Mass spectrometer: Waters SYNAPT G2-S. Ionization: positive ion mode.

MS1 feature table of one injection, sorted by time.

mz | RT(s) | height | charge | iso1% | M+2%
251.9066 | 857 | 6.3e2 | - | - | -
248.3582 | 857 | 4.2e2 | - | - | -
229.8809 | 857 | 4.0e2 | - | - | -
249.3962 | 857 | 3.9e2 | - | - | -
298.8553 | 857 | 3.3e2 | - | - | -
368.8284 | 857 | 3.2e2 | - | - | -
276.8829 | 857 | 3.1e2 | - | - | -
231.9611 | 857 | 2.6e2 | - | - | -
211.9320 | 857 | 2.3e2 | - | - | -
385.8376 | 860 | 7.3e2 | - | - | -
219.8980 | 860 | 6.0e2 | - | - | -
336.8065 | 860 | 4.8e2 | - | - | -
412.7675 | 860 | 4.1e2 | - | - | -
257.8817 | 860 | 3.9e2 | - | - | -
349.8876 | 860 | 1.5e2 | - | - | -
309.8544 | 865 | 4.1e2 | - | - | -
250.8387 | 865 | 2.4e2 | - | - | -
293.8528 | 868 | 3.8e2 | - | - | -
256.3796 | 872 | 1.4e2 | - | - | -
285.8804 | 877 | 4.1e2 | - | - | -
365.8275 | 877 | 2.2e2 | - | - | -
356.8105 | 877 | 1.7e2 | - | - | -
165.9374 | 877 | 1.7e2 | - | - | -
